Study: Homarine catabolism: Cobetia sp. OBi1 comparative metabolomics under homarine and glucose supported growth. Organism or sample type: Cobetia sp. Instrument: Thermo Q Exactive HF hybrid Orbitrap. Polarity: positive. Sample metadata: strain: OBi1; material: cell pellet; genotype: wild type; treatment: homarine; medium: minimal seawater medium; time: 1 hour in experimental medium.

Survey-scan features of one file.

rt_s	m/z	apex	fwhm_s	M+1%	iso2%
732	190.057	4.1e4	12	-	-
732	342.070	4.0e4	13	-	-
732	369.007	3.2e4	14	-	-
732	220.083	2.2e4	14	-	-
732	114.559	1.0e4	18	-	-
732	277.053	9.6e3	8	-	-
733	233.113	6.3e4	11	-	-
733	172.024	2.9e4	13	-	-
733	238.976	1.3e4	12	-	-
733	384.980	8.4e3	14	-	-
733	150.091	7.8e3	45	-	-
734	180.087	7.1e4	13	-	-
734	140.986	2.4e4	136	-	-
734	189.020	1.5e4	138	-	-
734	220.170	6.9e3	15	-	-
735	625.116	6.0e4	12	24	-
735	630.072	5.0e4	10	16	-
735	652.053	2.1e4	11	-	-
735	126.055	8.1e3	6	-	-
736	190.993	6.8e4	10	-	-
736	425.044	3.1e4	37	-	-
736	336.048	2.3e4	13	-	-
736	300.985	1.9e4	8	-	-
736	235.093	1.6e4	12	-	-
736	544.214	1.2e4	5	-	-
736	220.133	1.1e4	147	-	-
736	549.169	1.1e4	8	-	-
736	212.975	1.1e4	11	-	-
736	206.967	9.3e3	6	-	-
736	240.143	8.4e3	49	-	-
736	123.081	7.5e3	30	-	-
737	296.030	4.3e4	11	-	-
737	292.114	1.2e4	11	-	-
737	279.003	8.7e3	6	-	-
737	432.238	7.1e3	23	-	-
739	545.150	1.4e4	8	-	-
740	462.124	9.4e3	12	-	-
740	170.027	8.2e3	13	-	-
741	117.114	1.1e4	107	-	-
742	393.120	4.9e4	13	-	-
742	124.041	3.1e4	19	-	-
742	726.347	2.4e4	12	-	-
742	138.066	1.5e4	30	-	-
742	111.081	8.6e3	100	-	-
742	455.123	7.1e3	10	-	-
742	106.046	6.9e3	19	-	-
743	461.128	5.3e4	13	-	-
743	731.303	4.8e4	10	-	-
743	481.160	4.0e4	12	24	-
743	371.187	2.3e4	14	-	-
743	730.298	1.6e4	9	-	-
743	588.234	1.3e4	17	-	-
743	151.097	8.7e3	175	-	-
743	400.221	8.4e3	4	-	-
743	425.217	7.5e3	6	-	-
743	114.075	7.4e3	19	-	-
744	128.082	8.9e3	88	-	-
744	136.087	8.2e3	8	-	-
744	649.108	7.3e3	14	-	-
744	113.060	6.9e3	13	-	-
745	418.160	3.1e4	14	-	-
745	483.111	1.7e4	15	-	-
745	179.035	1.6e4	34	-	-
745	435.105	1.1e4	14	-	-
745	434.137	9.2e3	12	-	-
745	460.125	8.4e3	11	-	-
745	398.124	7.9e3	12	-	-
746	399.128	5.9e4	14	-	-
746	379.150	1.9e4	12	-	-
746	417.126	1.7e4	15	-	-
746	477.103	1.4e4	13	-	-
746	375.224	1.0e4	8	-	-
746	247.166	7.6e3	28	-	-
747	170.100	7.8e3	41	-	-
747	140.021	7.5e3	93	-	-
748	433.022	7.8e4	18	11	-
748	350.088	3.3e4	12	-	-
748	310.096	1.9e4	14	-	-
748	205.082	1.2e4	13	-	-
748	198.017	7.4e3	12	-	-
749	328.106	6.3e4	13	16	-
749	370.066	5.4e4	10	13	13
749	455.004	1.6e4	18	-	-
749	161.129	1.5e4	52	-	-
750	196.082	2.0e4	15	-	-
750	392.048	1.8e4	10	-	-
751	278.903	3.3e4	77	-	-
751	450.019	2.2e4	15	-	-
751	491.033	1.4e4	15	-	-
751	356.880	1.1e4	65	-	-
751	496.018	9.8e3	16	-	-
751	174.113	7.0e3	31	-	-
752	506.014	1.3e4	16	-	-
752	510.999	9.6e3	15	-	-
754	360.150	2.0e4	25	-	-
754	259.951	1.0e4	26	-	-
754	253.008	8.6e3	13	-	-
757	140.959	2.6e4	83	-	-
757	107.967	1.5e4	82	-	-
757	300.885	8.8e3	16	-	-
757	115.076	7.2e3	41	-	-
758	324.059	7.8e4	13	13	-
758	346.041	3.6e4	12	-	-
758	124.041	3.6e4	37	-	-
758	112.051	3.2e4	22	-	-
758	424.018	1.1e4	13	-	-
758	230.140	8.5e3	83	-	-
758	368.023	7.7e3	10	-	-
758	230.917	7.4e3	17	-	-
759	298.909	8.5e3	22	-	-
760	384.026	7.9e3	13	-	-
761	98.985	3.8e4	19	-	-
761	176.962	2.7e4	16	-	-
761	382.978	1.9e4	15	-	-
762	82.014	8.0e3	44	-	-
762	356.041	7.1e3	11	-	-
763	196.108	7.5e4	3	-	-
763	162.076	4.6e4	4	-	-
763	80.948	3.3e4	4	-	-
763	153.090	2.3e4	7	-	-
763	291.069	2.1e4	4	-	-
764	261.037	4.9e4	15	-	-
764	298.993	1.0e4	13	-	-
764	320.975	8.6e3	13	-	-
764	242.043	8.1e3	10	-	-
764	326.983	7.8e3	10	-	-
764	116.011	6.9e3	14	-	-
765	109.029	7.9e4	13	10	-
765	278.064	6.6e4	16	-	-
765	305.001	4.8e4	14	-	-
765	360.996	4.4e4	17	-	-
765	178.993	2.7e4	13	-	-
765	140.011	2.2e4	19	-	-
765	260.053	1.7e4	13	-	-
766	207.006	9.0e3	12	-	-
766	126.055	8.8e3	36	-	-
767	243.027	3.3e4	10	-	-
767	282.035	7.1e3	12	-	-
767	106.046	7.0e3	38	-	-
767	321.004	6.9e3	6	-	-
769	95.044	7.4e3	10	-	-
771	72.045	8.2e3	19	-	-
771	191.018	8.0e3	52	-	-
773	528.083	4.0e4	16	-	-
773	391.182	3.6e4	11	-	-
773	240.918	1.2e4	59	-	-
773	413.164	1.2e4	11	-	-
773	552.871	9.6e3	72	-	-
773	203.956	8.3e3	30	-	-
773	528.106	8.2e3	14	-	-
773	572.044	8.0e3	11	-	-
773	562.094	7.9e3	9	-	-
773	172.976	7.2e3	32	-	-
774	550.065	2.0e4	16	-	-
774	522.073	1.5e4	14	-	-
774	85.051	8.2e3	19	-	-
774	188.128	6.9e3	38	-	-
775	120.081	9.2e3	16	-	-
775	335.064	7.4e3	24	-	-
775	97.051	7.3e3	19	-	-
775	60.067	7.0e3	6	-	-
776	126.091	7.9e3	119	-	-
777	219.005	4.5e4	13	-	-
777	680.110	2.7e4	13	34	-
777	163.033	1.9e4	68	-	-
777	150.027	1.1e4	137	-	-
777	697.137	1.0e4	12	-	-
778	270.106	4.7e4	13	-	-
778	313.030	4.6e4	16	-	-
778	273.037	3.8e4	20	-	-
778	176.139	3.2e4	128	-	-
778	237.016	2.6e4	13	-	-
778	308.074	1.6e4	12	-	-
778	508.095	1.6e4	16	-	-
778	292.088	1.4e4	14	-	-
778	391.007	1.3e4	21	-	-
778	702.092	1.2e4	12	-	-
778	276.108	1.1e4	10	-	-
778	351.014	6.9e3	10	-	-
779	335.012	1.4e4	11	-	-
779	140.995	7.6e3	13	-	-
779	149.117	7.2e3	15	-	-
780	300.977	1.6e4	69	-	-
780	178.123	1.4e4	146	-	-
780	107.045	8.8e3	69	-	-
781	150.091	8.0e3	28	-	-
781	97.084	7.4e3	78	-	-
783	291.119	9.2e3	8	-	-
783	412.990	7.9e3	15	-	-
783	240.142	7.7e3	63	-	-
783	132.077	7.0e3	19	-	-
784	382.130	1.6e4	58	-	-
786	667.021	8.1e3	7	-	-
786	252.003	7.5e3	7	-	-
787	104.107	2.6e4	143	-	-
787	124.004	7.8e3	75	-	-
787	129.139	7.1e3	28	-	-
788	422.036	1.9e4	12	-	-
788	199.015	1.0e4	48	-	-
788	426.992	9.7e3	9	-	-
